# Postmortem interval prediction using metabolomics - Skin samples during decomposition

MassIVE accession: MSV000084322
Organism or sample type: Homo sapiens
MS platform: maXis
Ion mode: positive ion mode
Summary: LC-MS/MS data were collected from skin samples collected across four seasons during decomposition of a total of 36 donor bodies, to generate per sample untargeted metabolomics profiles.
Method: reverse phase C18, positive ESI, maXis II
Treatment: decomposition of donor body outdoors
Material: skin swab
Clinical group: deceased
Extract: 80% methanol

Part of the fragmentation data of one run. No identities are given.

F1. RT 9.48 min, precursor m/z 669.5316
mz,intensity
187.124,3
192.145,3
233.147,4
261.180,3
365.032,2
365.156,4
368.249,2
386.295,3
397.221,3
413.212,3
415.315,2
441.331,2
453.157,3
469.374,3
567.627,2
648.951,3
666.586,2
667.418,3
667.472,5
667.503,4
667.551,5
669.525,100

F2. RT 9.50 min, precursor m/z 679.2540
mz,intensity
97.090,4
124.089,6
211.132,4
236.175,4
283.261,19
337.012,5
337.103,53
338.111,10
365.009,5
365.135,100
366.080,5
366.133,21
367.146,4
381.249,6
539.804,4
661.590,4
676.548,6
676.602,11
677.436,11
677.474,13
677.531,42
677.607,5

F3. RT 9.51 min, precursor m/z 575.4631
mz,intensity
111.120,25
123.098,34
174.051,26
177.085,27
193.099,26
195.106,39
227.177,28
227.203,38
261.107,68
261.198,29
282.044,28
283.257,33
287.128,23
296.262,38
297.214,29
320.226,32
337.100,45
366.140,35
397.346,25
536.415,29
560.443,24
575.458,100

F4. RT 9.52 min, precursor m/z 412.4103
mz,intensity
95.084,99
109.102,54
111.108,93
121.059,86
125.134,100
174.134,82
355.240,58
369.372,59
385.421,87
410.270,51
410.347,62

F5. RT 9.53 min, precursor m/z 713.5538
mz,intensity
166.099,5
175.131,5
255.124,6
273.212,5
314.209,5
319.135,5
365.265,6
377.321,6
389.233,7
390.210,6
397.396,7
423.367,6
429.291,6
433.231,5
447.326,6
506.319,8
652.487,5
661.517,5
710.501,6
711.546,16
711.577,18
713.550,100

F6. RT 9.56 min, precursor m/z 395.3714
mz,intensity
103.057,17
109.094,18
113.089,22
121.101,19
125.133,22
135.120,22
147.114,18
157.096,22
161.133,24
165.153,20
178.161,25
185.134,30
191.174,22
235.089,27
256.216,16
271.168,16
286.252,19
325.241,24
337.086,19
338.093,17
377.322,39
395.373,100

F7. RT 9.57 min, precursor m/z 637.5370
mz,intensity
163.045,6
193.093,6
227.127,4
233.083,4
234.114,4
275.181,5
290.076,4
313.203,4
325.196,8
337.026,4
337.107,6
355.288,5
366.131,4
395.365,4
404.231,4
440.653,5
621.502,4
634.491,7
635.404,5
635.473,6
635.535,29
637.536,100

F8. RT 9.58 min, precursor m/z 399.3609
mz,intensity
97.065,14
109.064,7
121.069,7
121.100,6
163.153,4
177.132,9
185.117,5
205.183,6
207.182,4
233.199,5
243.180,5
256.207,4
261.258,5
271.207,5
335.235,4
338.337,7
339.104,5
342.298,5
397.269,4
397.336,4
397.381,16
399.364,100

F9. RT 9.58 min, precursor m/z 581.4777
mz,intensity
93.065,5
201.157,3
216.985,3
225.191,2
239.125,3
265.227,3
281.255,3
284.260,2
299.226,4
299.250,2
301.305,2
362.377,3
395.355,3
395.376,4
396.339,2
411.314,5
411.357,11
412.367,4
413.371,8
424.310,3
579.488,6
581.472,100

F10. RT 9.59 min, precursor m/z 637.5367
mz,intensity
95.082,4
109.098,4
175.130,5
210.124,4
211.192,4
249.218,4
283.083,5
298.243,4
322.239,3
337.089,4
337.108,4
355.275,5
381.287,4
383.242,4
407.378,4
411.365,6
451.270,4
463.350,5
617.539,4
635.452,7
635.525,33
637.540,100

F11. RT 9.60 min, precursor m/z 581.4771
mz,intensity
91.052,3
125.142,4
136.119,4
153.127,5
157.082,4
167.108,3
189.111,5
201.121,4
228.211,5
237.163,4
261.112,3
281.059,3
299.256,5
395.377,6
396.367,5
411.275,4
411.333,12
411.365,13
412.352,9
412.383,8
578.477,4
581.475,100

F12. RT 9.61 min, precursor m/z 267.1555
mz,intensity
111.073,24
166.116,11
250.136,8
267.156,100

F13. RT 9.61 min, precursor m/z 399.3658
mz,intensity
123.086,9
159.115,9
161.130,13
177.133,20
191.138,12
201.156,13
242.175,9
279.228,11
285.249,10
303.319,15
304.303,11
317.289,11
338.335,12
353.288,16
381.301,13
381.346,26
396.361,13
396.989,9
397.220,10
397.269,12
397.393,13
399.361,100

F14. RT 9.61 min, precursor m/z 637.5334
mz,intensity
118.966,8
142.074,5
167.114,5
169.038,7
199.196,4
208.115,5
227.155,5
283.258,5
297.228,4
307.202,4
310.251,6
355.281,8
361.202,5
599.453,5
618.472,5
618.585,5
634.386,6
634.479,14
635.411,10
635.457,8
635.544,19
637.541,100

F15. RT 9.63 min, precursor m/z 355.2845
mz,intensity
156.984,73
229.127,100
268.165,51

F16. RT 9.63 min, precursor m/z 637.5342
mz,intensity
174.134,6
175.161,6
245.229,3
261.217,6
283.266,4
291.206,4
298.172,4
309.276,3
325.214,3
336.230,4
337.078,4
341.282,5
355.236,4
369.218,4
397.434,5
617.514,6
618.516,4
634.449,4
634.512,4
635.481,9
635.526,14
637.540,100

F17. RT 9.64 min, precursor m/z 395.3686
mz,intensity
109.095,19
125.134,12
127.150,16
135.119,20
147.112,16
157.104,11
159.125,25
161.128,12
174.131,13
179.185,11
181.181,18
213.167,18
228.183,13
237.148,13
239.084,16
283.249,10
313.238,11
337.095,11
378.347,13
393.357,12
393.380,15
395.365,100

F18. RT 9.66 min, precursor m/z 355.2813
mz,intensity
251.049,2
297.109,3
353.209,5
353.362,8
355.280,100

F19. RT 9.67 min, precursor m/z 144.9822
mz,intensity
103.963,14
121.964,99
122.883,4
122.954,6
122.972,4
123.947,8
131.927,14
131.960,12
144.980,100

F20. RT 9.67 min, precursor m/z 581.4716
mz,intensity
83.068,2
97.103,3
99.083,3
135.112,3
158.106,3
211.143,3
262.246,4
266.101,3
267.151,7
301.150,3
305.297,3
323.191,2
329.195,2
352.913,2
411.328,4
411.362,3
563.400,2
578.350,3
578.474,2
579.458,3
579.513,6
581.474,100

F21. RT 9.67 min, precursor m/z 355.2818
mz,intensity
113.055,2
127.117,9
197.115,8
277.140,6
277.293,6
295.068,7
310.313,5
353.177,5
355.277,100

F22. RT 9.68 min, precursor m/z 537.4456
mz,intensity
161.135,9
163.099,5
179.108,6
225.105,6
282.055,10
285.804,8
337.257,4
347.984,5
363.752,5
365.299,6
411.348,6
423.240,4
436.510,5
489.763,7
489.811,5
518.483,4
521.452,8
535.340,4
535.373,7
537.445,100

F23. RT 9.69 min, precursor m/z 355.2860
mz,intensity
211.038,83
260.165,100
313.016,55
353.263,88

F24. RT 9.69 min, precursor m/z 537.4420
mz,intensity
124.080,2
165.156,6
194.074,8
209.084,5
281.294,7
283.247,5
289.034,5
371.305,5
452.296,7
464.391,4
489.810,5
495.793,3
503.291,6
514.014,4
521.399,5
535.320,7
535.472,10
537.443,100

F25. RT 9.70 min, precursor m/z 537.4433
mz,intensity
81.070,5
111.059,5
119.087,4
158.194,3
219.172,4
299.314,4
308.807,5
322.244,5
337.273,3
356.237,4
370.969,5
389.376,3
395.314,3
397.820,4
424.383,3
444.811,3
476.132,3
519.434,4
534.446,6
535.359,4
535.416,3
537.444,100

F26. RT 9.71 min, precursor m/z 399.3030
mz,intensity
146.106,15
161.134,10
177.148,11
233.204,15
321.333,9
338.115,17
338.350,16
339.172,11
351.162,7
352.060,12
395.136,3
397.290,15
397.337,23
399.301,100

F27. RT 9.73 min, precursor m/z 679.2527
mz,intensity
117.096,4
197.173,3
215.128,4
243.079,5
243.098,5
261.121,4
283.262,17
325.176,3
337.039,3
337.104,50
338.088,6
339.121,4
365.134,100
366.093,7
366.137,34
367.141,3
501.580,4
617.553,3
676.495,4
676.615,8
677.510,7
677.621,8

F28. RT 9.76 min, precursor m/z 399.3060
mz,intensity
84.093,12
163.066,16
175.110,13
204.187,8
244.103,6
337.074,11
340.169,10
365.154,14
382.345,13
397.439,8
399.312,100

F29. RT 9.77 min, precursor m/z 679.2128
mz,intensity
177.108,3
191.141,4
233.039,4
239.111,3
241.205,3
283.268,11
284.257,5
334.864,4
335.191,3
337.103,60
337.244,4
338.105,6
356.134,4
365.133,100
366.139,27
367.130,6
405.007,3
423.343,5
423.394,5
528.451,4
676.612,4
677.608,3

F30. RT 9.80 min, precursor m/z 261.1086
mz,intensity
184.103,8
243.115,6
258.852,2
261.106,100

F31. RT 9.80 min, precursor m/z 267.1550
mz,intensity
171.093,60
249.106,24
249.152,100
265.144,73

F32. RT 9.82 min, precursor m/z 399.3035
mz,intensity
97.100,32
111.103,14
125.111,10
125.136,11
145.100,9
155.163,7
171.969,8
242.193,14
244.060,4
291.265,8
299.275,5
337.109,6
369.177,10
381.351,6
381.400,6
397.296,8
397.343,5
399.308,100

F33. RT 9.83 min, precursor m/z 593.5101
mz,intensity
175.101,7
186.132,8
190.971,5
211.099,5
212.076,10
243.190,6
249.134,6
251.161,5
263.054,6
280.150,6
299.186,8
310.314,5
311.281,6
337.068,6
338.113,5
365.078,6
549.349,8
567.315,6
590.533,5
591.417,7
591.476,6
593.509,100

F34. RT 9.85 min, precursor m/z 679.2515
mz,intensity
243.099,2
260.236,2
283.260,4
336.999,3
337.044,5
337.102,43
338.110,8
365.022,4
365.135,100
366.087,5
366.139,21
367.144,4
373.317,3
377.232,2
479.323,2
595.074,2
676.513,3
676.583,4
677.491,2

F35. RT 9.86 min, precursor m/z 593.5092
mz,intensity
156.977,5
251.101,3
279.133,5
279.982,3
281.133,6
291.143,4
297.238,7
322.248,4
337.094,4
389.246,4
393.289,6
501.429,4
503.030,4
553.354,5
573.415,3
590.382,5
590.467,6
591.340,3
591.391,7
591.456,7
591.505,11
593.515,100

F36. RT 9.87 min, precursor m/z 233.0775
mz,intensity
190.883,9
190.912,8
233.078,100

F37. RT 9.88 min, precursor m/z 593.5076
mz,intensity
169.824,3
267.147,2
277.097,5
299.142,2
309.139,3
317.127,3
323.193,4
327.185,2
338.267,3
365.123,4
388.326,5
395.376,4
396.366,3
414.386,2
450.174,3
536.322,3
551.379,3
575.525,3
577.510,4
591.429,3
591.499,10
593.507,100

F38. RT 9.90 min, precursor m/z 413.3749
mz,intensity
91.054,4
97.070,19
153.171,16
188.132,18
255.203,16
275.093,16
278.050,12
325.135,16
331.331,14
343.109,11
343.210,16
371.264,10
395.351,17
411.359,13
413.371,100

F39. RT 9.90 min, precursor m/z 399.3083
mz,intensity
163.059,10
184.886,10
242.047,13
265.068,12
337.090,10
338.119,12
339.252,13
397.227,4
397.268,10
397.382,11
399.311,100

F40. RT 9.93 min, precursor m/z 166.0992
mz,intensity
107.064,29
124.089,12
125.083,19
166.097,100

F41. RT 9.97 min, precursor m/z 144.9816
mz,intensity
84.962,9
103.955,6
105.935,2
114.942,7
115.962,15
116.924,3
116.969,14
116.997,6
117.964,5
118.972,5
119.964,4
120.981,6
121.895,3
121.966,100
122.971,8
123.964,8
131.961,19
132.965,10
134.964,12
135.009,7
144.979,71

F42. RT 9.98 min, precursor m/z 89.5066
mz,intensity
78.999,31
86.946,26
86.986,37
86.999,100
88.003,41

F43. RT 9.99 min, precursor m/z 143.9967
mz,intensity
110.964,21
116.981,14
118.963,10
121.969,100
122.014,22
122.110,5
125.991,22
126.954,15
131.962,29
132.948,11
133.974,9
143.999,21

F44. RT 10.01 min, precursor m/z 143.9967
mz,intensity
84.946,38
85.957,35
98.944,24
100.987,25
102.975,30
114.955,27
120.973,29
121.965,100
122.019,59
132.970,32
133.980,28
141.955,6
